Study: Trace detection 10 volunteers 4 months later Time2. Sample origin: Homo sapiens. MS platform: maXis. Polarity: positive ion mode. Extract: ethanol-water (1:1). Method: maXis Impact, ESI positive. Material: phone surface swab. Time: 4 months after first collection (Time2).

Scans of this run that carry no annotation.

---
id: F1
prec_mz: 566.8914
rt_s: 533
masses: [226.9556,158.9624,362.9207,430.9122,565.3674,532.3431,90.9794,242.9234,327.2714,231.1975,564.4080,265.9554,549.4125,498.9065,433.1069,433.3347,310.3230,383.2944,150.1223,303.3127,497.3243,364.9151,425.3307,469.8254,563.3688,251.1216,361.7021,227.9512,368.8835,81.0298]
heights: [100,54,43,33,19,15,13,13,13,13,12,12,12,11,10,10,10,10,10,9,9,9,8,8,8,8,8,8,8,7]

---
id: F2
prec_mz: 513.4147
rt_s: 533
masses: [513.4100,142.9379,226.9444,381.2982,276.9327,121.1032,311.0140,235.1207,153.0529,160.9448,252.8750,311.9483,363.3391,511.3593,242.9390,153.8813,373.2347,144.9350,158.9639,83.0814,262.9068,446.8154,329.2185,511.2910,373.8924,438.0497,244.9189,243.9325,443.3054,445.3064]
heights: [100,11,6,5,4,4,3,3,3,3,3,3,3,3,3,3,3,3,3,2,2,2,2,2,2,2,2,2,2,2]

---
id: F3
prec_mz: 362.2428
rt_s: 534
masses: [362.2408,226.9518,360.3224,158.9623,90.9750,230.0702,277.1349,294.9589,338.4143,158.9899,294.9282,359.2046,227.9574,96.9261,91.9845,228.9697,360.7074,306.9875,271.8887,359.7065,161.1343]
heights: [100,27,27,18,11,6,6,5,5,4,4,4,4,4,4,4,4,3,2,2,2]

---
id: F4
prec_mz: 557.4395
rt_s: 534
masses: [557.4361,228.9607,555.3765,317.1770,315.1624,145.1220,115.0848,554.8735,368.2264,301.1779,456.8286,158.9639,218.9305,555.5627,411.3408,216.9150,314.2021,354.8912,384.8351,420.8728,407.9572,500.3871,227.1484,117.0897,249.1606,510.8048,516.3162,90.9734,538.4310,226.9520,298.8718,489.8037,395.3615,294.2484,362.9106,555.4294]
heights: [100,7,7,6,6,6,6,6,5,5,5,5,5,5,5,5,5,4,4,4,4,4,4,4,4,4,4,4,4,4,4,4,4,3,3,3]

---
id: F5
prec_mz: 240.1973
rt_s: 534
masses: [240.1963,152.0991,158.9626,226.1417,181.1633,218.0391,211.1213,125.1021,86.0923]
heights: [100,11,11,11,10,9,7,6,3]

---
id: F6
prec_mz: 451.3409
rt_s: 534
masses: [451.3419,449.2209,449.3036,250.1669,449.1941,313.0954,188.9301,411.1955,176.9583,448.2975,363.9312,393.2039,129.9837,381.3022,301.1331,330.1184,313.1377,395.1756,405.3165,449.3558,413.2643,415.4925,414.2561,270.3060,447.0932,188.0830,177.0350]
heights: [100,37,36,35,33,31,30,29,28,28,26,24,24,22,22,20,19,19,19,19,17,17,16,13,10,10,4]

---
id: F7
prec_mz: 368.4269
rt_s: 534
masses: [368.4248,253.1219,325.2513,303.1568,366.1404,298.8615,232.8953,90.9775,302.9870,320.8229,80.9492,331.9941,300.8810,301.2056,366.8795,179.1758,286.7150,145.9647,233.2326,366.3194]
heights: [100,16,15,13,12,12,10,10,9,9,8,7,6,6,6,5,5,5,5,2]

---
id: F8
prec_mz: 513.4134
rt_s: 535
masses: [513.4123,142.9411,468.8898,167.1103,240.9114,90.9775,143.1221,284.0857,184.8852,158.9626,216.9179,429.2925,242.9266,443.8880,511.2762,503.1064,319.2314,483.3634,379.3033,403.8672,511.3851,269.2436,399.8099,447.9099,149.0878,378.9119,497.4353,478.1749,511.2676,509.6853,243.9388,505.8152]
heights: [100,14,6,5,5,4,4,4,4,4,4,4,4,4,4,3,3,3,3,3,3,3,3,3,3,3,3,3,2,2,2,2]

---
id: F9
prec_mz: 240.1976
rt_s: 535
masses: [240.1953,181.1555,125.0987,221.9977,152.1163]
heights: [100,45,18,15,13]

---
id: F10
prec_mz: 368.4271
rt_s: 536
masses: [368.4245,207.2096,173.0224,366.1365,324.3365,229.2799,184.8982,216.9238,327.0123,332.3495,212.2418,330.8021,277.1580,317.8036]
heights: [100,13,13,11,9,8,8,8,7,6,4,2,1,1]

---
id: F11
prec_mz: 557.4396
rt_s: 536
masses: [557.4366,352.8967,226.9539,555.3248,271.0525,284.9109,488.3863,555.1935,441.4594,546.4497,200.9465,554.3893,117.0918,354.8987,420.8813,305.2255,554.5419,201.9181,487.3533,555.3670,521.8706,216.9252,430.9228,483.3853,234.1574,492.4101,362.9333,317.1971,512.9661,546.2217,555.4139,357.1405]
heights: [100,29,25,15,14,13,13,13,12,12,12,12,11,11,11,11,11,11,11,11,10,9,9,9,9,8,8,8,7,7,7,5]

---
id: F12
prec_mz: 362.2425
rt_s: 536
masses: [362.2418,226.9527,360.3243,158.9616,90.9776,251.2445,85.0631,159.9666,150.1272,260.1742,240.0472,344.3231,294.9413,344.2345,204.9098,227.8086,227.9498,359.7931,326.1705]
heights: [100,67,17,14,12,6,6,6,5,5,4,4,3,3,3,2,2,1,1]

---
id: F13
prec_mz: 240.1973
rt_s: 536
masses: [240.1961,151.1457,90.9794,128.1071,129.0979,125.0967,174.0133,218.0537,181.1605,92.0207,237.9611]
heights: [100,22,17,17,15,14,13,12,10,7,5]

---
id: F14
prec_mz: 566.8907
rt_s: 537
masses: [226.9513,158.9660,430.9097,362.9274,564.6400,229.9765,565.3659,564.9001,565.3816,244.9376,371.3606,211.1703,352.8955,158.9137,547.3850,227.1302,267.2031,531.8517,218.2124,159.0115,564.4355,565.2739,362.2586,95.0852,394.8154,523.2216,485.3079,522.4207,294.9452,528.2595,366.2316,564.6022,494.8153,502.3833,564.3326]
heights: [100,66,48,42,24,23,23,22,22,21,21,20,20,20,19,19,19,18,17,17,17,16,16,16,16,16,15,15,14,14,13,13,12,12,12]

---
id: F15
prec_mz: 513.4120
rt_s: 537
masses: [513.4130,142.9396,217.1700,310.0004,378.3271,311.9482,511.2746,382.2235,242.9172,226.9563,483.3543,171.1374,310.9964,469.8770,363.9462,445.3147,470.3905,511.5875,496.4236,511.3804,510.3848,158.9663,330.8563,446.8068,495.3821,511.6190,430.9185,506.9391,454.4366,366.9174,499.9507,447.1350,508.9979,445.0459,433.3097]
heights: [100,47,13,13,12,11,11,11,10,10,10,10,9,9,9,8,8,8,8,8,8,7,7,7,7,7,7,7,6,5,4,4,3,3,1]

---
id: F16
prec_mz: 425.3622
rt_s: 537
masses: [425.3610,235.2061,90.9756,423.3801,136.1148,310.8560,423.2726,185.8840,158.9663,423.1743,265.2515,362.1374,218.9215,393.3496,277.2904]
heights: [100,6,6,6,6,6,5,5,4,4,4,4,3,3,2]

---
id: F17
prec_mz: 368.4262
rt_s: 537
masses: [368.4254,366.1478,309.3315,329.2545,147.0607,239.9238,325.2510,351.3158,365.1279,90.9756,294.2823,366.6811,366.2049]
heights: [100,21,17,16,16,15,14,12,11,11,8,5,4]

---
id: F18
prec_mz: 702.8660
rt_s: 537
masses: [226.9494,430.9171,701.1295,498.9006,662.8394,668.4979,700.1602,700.4610,648.2408,226.9871,517.4063,377.2478,346.8130,418.1862,90.9756,626.4311,158.9588,632.4828,227.1281,701.3139,227.9558,507.3873,700.9398,635.4837,159.9641,357.2080,414.1465,638.4630,232.9134,295.0955,461.2159,249.1102,567.8936,431.2697]
heights: [100,70,38,36,32,30,30,28,26,25,25,25,24,24,24,24,23,23,22,22,22,22,22,21,21,20,20,20,20,20,20,20,20,19]

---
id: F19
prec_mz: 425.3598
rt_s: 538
masses: [425.3617,205.2261,423.3982,423.1975,226.9533,202.0340,200.8279,351.3531,384.1967,400.1759,360.8432,423.3285,109.1052,403.2513,383.9842,288.9297,287.9157,222.9267,419.9503,421.4279,206.1995]
heights: [100,8,8,7,7,6,6,6,6,6,6,6,5,5,5,5,5,3,2,2,1]

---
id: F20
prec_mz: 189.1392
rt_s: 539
masses: [189.1381,149.1189,159.0918,147.9284,149.9298,108.9078,156.1908,144.9804,106.9046,165.9411,151.1579]
heights: [100,15,11,9,9,8,8,8,7,7,4]

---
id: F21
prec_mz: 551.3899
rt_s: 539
masses: [551.3925,142.9378,299.3503,549.3612,166.8531,441.3089,486.3696,507.4054,295.1571,537.5215,415.2896,511.2771,298.3421,483.2671,211.1154,239.1231,548.4434,513.2816,549.4599,482.2876,549.4027,548.3884,549.8745,242.9297,416.2838,534.3884,327.2786,394.3016,223.9353,353.0901,366.2126,548.4940]
heights: [100,19,15,12,11,11,11,11,10,10,10,10,9,9,9,9,9,9,9,8,8,7,7,7,7,7,7,7,6,6,6,5]

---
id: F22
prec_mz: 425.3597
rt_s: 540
masses: [425.3640,354.3440,90.9756,217.1847,357.1405,217.1085,161.1064,251.0900,351.3346,298.3352,285.2946,386.2379,385.2333,310.8456,423.2249,327.2678,354.6587,313.2855]
heights: [100,13,12,11,11,11,11,10,10,9,9,9,8,8,7,6,5,5]

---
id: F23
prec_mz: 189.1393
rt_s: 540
masses: [189.1375,147.9270,118.9447,148.9347,149.9346,174.1184,149.1218]
heights: [100,12,12,11,11,10,7]

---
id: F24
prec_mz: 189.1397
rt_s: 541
masses: [189.1407,147.9309,108.9100,146.9594,129.9882,129.0867,174.1263,149.1275]
heights: [100,18,16,15,14,11,11,9]

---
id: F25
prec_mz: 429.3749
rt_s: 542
masses: [429.3722,226.9529,158.9635,362.9306,176.1200,189.1326,394.3532,294.9406,175.1095,141.1670,90.9748,95.0911,161.0971,184.1192,165.1659,365.3146,427.2292,145.0994,149.1048,215.1427,255.2087,231.1825,384.3317,227.9487,253.1948,363.9427,412.3599,93.0719,123.1200,233.1961,391.1860,135.1183,160.1002,393.3697,411.3693,242.2014]
heights: [100,45,15,15,13,12,9,8,7,7,6,6,6,6,6,6,6,6,6,6,6,5,5,5,5,5,5,5,5,5,5,5,5,5,5,5]

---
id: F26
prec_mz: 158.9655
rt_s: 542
masses: [90.9768,158.9642,91.9800,91.0364]
heights: [100,16,10,3]

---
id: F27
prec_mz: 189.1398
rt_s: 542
masses: [150.1248,147.9295,149.1191,131.0888,106.9088,175.1389]
heights: [100,93,90,72,54,44]

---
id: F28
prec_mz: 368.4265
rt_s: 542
masses: [368.4247,229.1625,197.1756,298.8615,350.2128,329.9268,332.7924,230.1095,366.1329,365.8206,225.2597,301.0770,300.8155,299.9911]
heights: [100,10,10,9,9,7,7,7,6,5,4,4,3,2]

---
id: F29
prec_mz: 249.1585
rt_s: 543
masses: [249.1555,234.1331,206.0825,208.1677]
heights: [100,38,29,8]

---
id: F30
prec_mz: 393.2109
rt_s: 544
masses: [393.2123,129.9975,348.2941,197.0752,391.2298,351.1450,226.9478,184.8845,365.3113,349.2270,350.2692,351.3539,276.2944,100.8666]
heights: [100,23,17,16,16,14,13,12,12,11,10,8,7,6]

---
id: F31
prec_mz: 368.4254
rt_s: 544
masses: [368.4264,102.1278,117.0920,366.1600,98.9212,291.2659,302.2985,301.2164,366.1295,325.3343,313.3143,320.8555,366.2209,304.2637,350.3288,365.7450]
heights: [100,14,13,12,11,10,10,10,9,8,8,7,7,6,6,3]

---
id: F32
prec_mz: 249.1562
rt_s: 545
masses: [249.1586,162.9079,80.9476,236.1324]
heights: [100,14,14,7]

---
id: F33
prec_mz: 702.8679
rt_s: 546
masses: [226.9506,430.9121,362.9228,158.9635,699.4081,498.9118,664.6500,262.2459,616.4597,150.1273,369.2126,129.0529,612.4144,214.1220,635.5052,242.1395,699.5799,267.1188,455.2903,699.9766,90.9757,673.4062,656.5425,227.9451,265.2518,459.4187,573.4186,269.9431,699.4795,368.2724,337.9314,700.4709,252.8720,307.1585,567.8895,337.0941]
heights: [100,69,62,50,36,30,25,24,24,24,24,23,23,23,23,23,22,21,21,21,21,21,20,20,20,19,19,18,18,18,17,17,17,17,17,16]

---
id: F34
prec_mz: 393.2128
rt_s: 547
masses: [393.2096,326.9081,391.1979,350.3470,391.3120,132.9892,237.1025]
heights: [100,13,11,9,7,5,3]

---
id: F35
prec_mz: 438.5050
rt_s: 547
masses: [438.5023,214.2458,216.9327,378.3236,212.2275,339.8292,164.1419,361.3466,242.2789,265.9686,226.9565,421.3386,228.2566,436.3522,264.2285,159.9970,421.7349,422.3932,322.9941,435.7579,424.2071,377.3371,299.1162]
heights: [100,17,12,9,9,9,9,8,7,7,6,6,6,5,5,4,4,4,3,3,3,3,2]

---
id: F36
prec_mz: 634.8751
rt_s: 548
masses: [226.9538,430.9155,362.9261,158.9629,498.9048,419.3514,617.4087,295.2257,211.1329,227.9530,431.9242,616.6128,281.1383,335.1857,261.9591,595.3707,249.1639,265.2615,631.4315,321.6970,396.3754,632.4360,563.3881,209.0696,225.0746,368.1578,416.2881,616.3954,366.1481,247.0854,250.1685,296.2935,349.1745,447.2827,631.6075,406.3309]
heights: [100,40,39,20,20,12,12,12,12,11,11,11,11,11,10,10,10,10,10,10,10,9,9,9,9,9,9,9,8,8,8,8,8,8,8,8]

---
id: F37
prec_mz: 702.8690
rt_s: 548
masses: [226.9516,158.9635,362.9279,430.9228,633.4156,700.4896,685.4725,699.4689,294.9395,699.5798,700.7086,227.9525,226.9955,431.9090,227.1395,683.1037,184.0679,570.7766,681.7675,306.1373,583.3981,150.1248,374.2006,637.4532,228.9607,317.1761,445.2731,498.9147,502.8255,546.3802,603.4102,700.4241,227.0825,553.3665,635.4901,671.3884]
heights: [100,27,25,18,15,15,14,13,13,11,11,11,10,10,9,9,9,9,9,8,8,8,8,8,8,8,8,8,8,8,8,8,8,8,8,8]

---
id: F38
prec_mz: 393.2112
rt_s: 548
masses: [393.2093,226.9505,90.9795,167.0281,290.2576,350.3134,129.9862,351.1782,228.9607,391.2547,265.9597,391.3513,346.7874,279.1497,354.2580,390.0218]
heights: [100,15,14,14,14,14,13,13,11,11,10,10,9,8,8,5]

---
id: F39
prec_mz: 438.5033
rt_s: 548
masses: [438.4980,137.1362,371.1501,226.9715,218.9247,298.3486,167.0127,214.2510,304.9719,153.0899,136.1150,270.3192,335.2732,420.9750,404.3516,220.1307,335.2998,357.1482,373.1465,150.1297,381.3723,186.2208,215.2563,378.0952,435.6540,372.2743,435.7827,435.8368]
heights: [100,11,11,10,10,10,9,9,9,9,9,9,8,8,7,7,7,6,6,6,6,5,5,5,4,4,3,3]

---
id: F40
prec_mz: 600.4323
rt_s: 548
masses: [173.1545,185.1340,214.1561,115.1125,81.0304,215.1554,501.3539,226.9546,272.7000,347.2916,485.3522,396.8986,243.1761,597.4482,216.9239,115.1361,117.1177,536.4242,545.3666,597.5141,174.1609,253.1664,159.9642,317.1938,329.2476,598.8430,148.9324,244.1722,257.9546,463.3430,101.0965,182.0618,301.2161,352.8809,231.1946,313.1871]
heights: [100,87,79,69,46,42,33,32,31,30,30,30,29,29,28,27,27,26,26,26,25,25,25,24,24,24,23,23,23,23,23,23,23,23,22,22]
